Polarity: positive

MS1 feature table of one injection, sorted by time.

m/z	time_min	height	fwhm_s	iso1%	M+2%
217.107	3.16	6.9e3	4	-	-
358.712	3.17	4.7e3	2	37	-
277.066	3.17	3.3e3	2	-	-
177.953	3.17	2.8e3	22	-	-
204.104	3.17	4.1e3	2	-	-
249.918	3.17	2.3e3	14	-	-
241.105	3.18	1.6e4	3	9	-
282.903	3.19	3.8e3	8	-	-
740.464	3.19	3.7e3	2	42	-
272.933	3.19	1.0e4	23	-	-
612.882	3.19	4.3e3	2	62	-
218.977	3.19	2.6e3	4	-	-
118.122	3.20	6.7e3	73	-	-
486.025	3.20	2.6e3	2	-	-
485.778	3.21	2.5e3	2	49	-
245.914	3.21	2.3e3	5	-	-
503.535	3.22	9.0e3	3	70	-
188.069	3.22	3.1e3	5	-	-
504.285	3.22	2.6e3	2	-	-
430.242	3.22	1.4e4	2	24	-
503.788	3.22	1.0e4	2	-	-
271.117	3.22	7.5e3	3	-	-
671.043	3.22	4.5e3	3	112	-
504.294	3.22	2.5e3	3	-	-
450.708	3.23	2.4e3	2	56	-
784.489	3.23	2.7e3	2	39	-
145.002	3.25	2.5e3	14	-	-
622.346	3.26	1.0e4	2	68	-
641.324	3.26	3.8e3	2	66	-
427.882	3.26	3.4e3	2	64	-
633.336	3.26	3.1e3	3	74	-
241.999	3.26	2.4e3	3	-	-
601.221	3.27	2.8e3	2	-	-
147.035	3.27	2.5e3	89	-	-
259.203	3.27	1.2e4	2	14	-
203.063	3.27	8.6e3	4	-	-
257.975	3.27	7.4e3	5	-	-
271.916	3.27	3.4e3	16	-	-
983.722	3.28	3.2e3	3	-	-
983.870	3.28	2.6e3	3	-	-
983.571	3.28	2.5e3	4	-	-
553.780	3.29	4.6e3	3	42	-
553.531	3.29	4.0e3	3	63	-
793.432	3.29	2.5e3	3	101	-
256.168	3.30	2.7e3	3	-	-
299.108	3.30	1.7e4	2	12	-
315.077	3.30	4.2e3	2	-	-
406.653	3.31	1.1e4	2	38	-
425.625	3.31	3.9e3	2	39	-
774.347	3.31	3.6e3	2	-	-
218.974	3.31	2.5e3	11	-	-
305.065	3.32	7.8e3	2	-	-
307.062	3.32	7.1e3	2	-	-
285.131	3.32	1.3e4	2	-	-
369.145	3.32	4.2e3	2	-	-
185.114	3.33	1.8e4	2	-	-
247.083	3.33	3.8e3	3	-	-
256.954	3.33	3.2e3	29	-	-
940.412	3.33	2.8e3	4	-	-
846.266	3.33	1.1e4	1	-	-
939.627	3.33	4.0e3	3	222	-
756.022	3.33	3.0e3	2	-	-
849.963	3.33	2.7e3	3	-	-
907.027	3.33	2.4e3	3	-	-
846.068	3.34	1.5e4	4	-	-
846.166	3.34	1.4e4	3	-	-
650.976	3.34	1.1e4	3	-	-
769.516	3.34	1.1e4	3	-	-
939.846	3.34	8.9e3	5	-	-
939.739	3.34	6.7e3	5	119	-
846.367	3.34	6.5e3	4	-	-
651.288	3.34	4.2e3	3	-	-
846.468	3.34	4.2e3	4	-	-
907.231	3.34	2.5e3	1	-	-
845.964	3.34	1.6e4	5	-	-
769.426	3.34	1.5e4	4	-	-
705.390	3.34	1.3e4	3	-	-
651.132	3.34	9.1e3	3	-	-
705.559	3.34	5.7e3	3	-	-
849.758	3.34	2.7e3	5	-	-
858.410	3.35	2.4e3	2	-	-
715.511	3.35	2.3e3	2	-	-
746.516	3.35	4.7e3	2	74	-
895.624	3.35	4.5e3	3	-	-
895.820	3.35	4.3e3	3	-	-
746.354	3.35	3.5e3	3	124	-
895.421	3.35	3.2e3	3	-	-
896.022	3.35	3.0e3	2	-	-
203.033	3.35	2.5e3	4	-	-
240.150	3.36	1.7e4	3	-	-
940.294	3.36	3.9e3	6	-	-
832.599	3.36	3.1e3	2	-	-
832.991	3.36	2.6e3	2	-	-
536.279	3.36	4.8e3	2	52	-
651.362	3.36	2.9e3	2	-	-
832.798	3.36	2.8e3	2	-	-
725.512	3.36	2.7e3	2	-	-
870.013	3.37	5.9e3	3	-	-
940.182	3.37	5.7e3	5	-	-
870.212	3.37	5.3e3	3	-	-
725.178	3.37	4.7e3	3	-	-
869.811	3.37	4.6e3	3	-	-
725.010	3.37	4.6e3	3	94	-
870.412	3.37	3.3e3	2	-	-
177.955	3.37	2.4e3	3	-	-
942.401	3.37	2.4e3	5	83	-
705.475	3.37	6.5e3	2	-	-
830.672	3.38	2.5e3	6	-	-
594.545	3.38	2.4e3	2	-	-
341.130	3.39	3.2e3	2	-	-
282.903	3.39	3.7e3	6	-	-
998.814	3.39	2.7e3	4	-	-
566.564	3.39	2.7e3	2	-	-
830.458	3.40	2.7e3	4	-	-
991.186	3.41	9.3e3	5	-	-
463.143	3.41	7.8e3	2	20	35
991.441	3.41	6.9e3	4	-	-
427.674	3.41	6.3e3	2	-	-
126.127	3.41	5.2e3	3	-	-
855.372	3.41	5.1e3	2	-	-
389.208	3.41	2.8e3	2	-	-
881.388	3.41	2.3e3	3	-	-
411.191	3.41	1.6e4	2	19	7
425.671	3.41	1.0e4	1	-	-
509.139	3.41	8.5e3	2	-	-
933.059	3.41	6.7e3	5	-	-
377.182	3.41	5.2e3	2	-	-
431.194	3.41	4.8e3	2	-	-
857.374	3.41	3.7e3	2	-	-
526.129	3.41	2.8e3	2	-	-
511.134	3.41	2.7e3	2	-	-
991.310	3.42	8.1e3	3	-	-
511.327	3.42	2.6e3	2	-	-
933.182	3.42	5.4e3	3	-	-
933.292	3.42	3.0e3	3	-	-
203.063	3.43	1.0e4	3	-	-
842.396	3.44	5.1e3	2	-	-
842.801	3.44	4.6e3	2	-	-
842.594	3.44	4.6e3	2	-	-
805.385	3.44	2.6e3	3	-	-
842.205	3.44	2.3e3	2	85	-
805.789	3.44	2.2e3	2	-	-
842.999	3.44	3.3e3	2	-	-
533.341	3.44	3.0e3	2	51	-
433.150	3.45	8.9e3	2	19	45
932.940	3.45	4.8e3	2	-	-
271.916	3.47	2.6e3	3	-	-
304.965	3.47	2.4e3	2	-	-
555.353	3.47	4.6e3	2	52	-
199.188	3.47	3.7e3	179	-	-
723.802	3.48	4.0e3	3	-	-
304.247	3.49	1.2e4	2	17	-
185.022	3.49	8.2e3	39	-	-
775.352	3.49	5.1e3	3	-	-
229.143	3.49	4.5e3	4	-	-
775.570	3.49	3.8e3	3	-	-
835.154	3.49	3.3e3	4	-	-
359.105	3.49	2.6e3	2	-	-
257.975	3.50	7.2e3	5	-	-
577.366	3.50	5.5e3	2	53	-
245.914	3.50	2.3e3	2	-	-
331.209	3.50	9.9e3	4	14	-
284.054	3.50	2.4e3	3	-	-
98.984	3.51	5.2e3	3	-	-
183.078	3.51	3.0e3	2	-	-
205.058	3.51	2.5e3	3	-	-
273.955	3.52	1.1e4	38	-	-
318.878	3.52	1.0e4	1	-	-
188.919	3.52	1.0e4	1	-	-
231.907	3.52	6.4e3	57	-	-
280.097	3.52	6.2e3	2	-	-
216.950	3.52	3.6e3	150	-	-
100.112	3.52	3.4e3	2	-	-
361.868	3.52	2.5e3	4	-	-
282.907	3.52	4.5e3	12	-	-
599.377	3.53	6.6e3	2	60	-
167.549	3.53	3.3e3	123	-	-
171.148	3.54	1.4e4	2	9	-
621.393	3.55	7.0e3	2	63	-
679.352	3.55	2.6e3	2	75	-
724.696	3.55	3.1e3	2	102	-
177.953	3.55	2.9e3	74	-	-
543.776	3.55	2.7e3	2	80	-
719.708	3.55	2.6e3	2	-	-
257.979	3.56	7.2e3	13	-	-
544.026	3.56	3.0e3	2	-	-
239.966	3.57	1.1e4	79	18	-
643.406	3.57	7.1e3	2	75	-
282.903	3.57	3.8e3	5	-	-
645.886	3.57	2.3e3	2	77	-
209.201	3.59	2.8e3	3	-	-
665.419	3.60	7.9e3	2	71	-
449.624	3.60	2.3e3	2	67	-
714.855	3.60	1.3e4	2	79	-
476.908	3.60	1.2e4	2	76	-
706.873	3.60	1.1e4	2	75	-
613.342	3.60	1.1e4	2	55	-
725.846	3.60	3.8e3	2	77	-
274.968	3.60	3.4e3	3	-	-
236.999	3.60	3.2e3	37	-	-
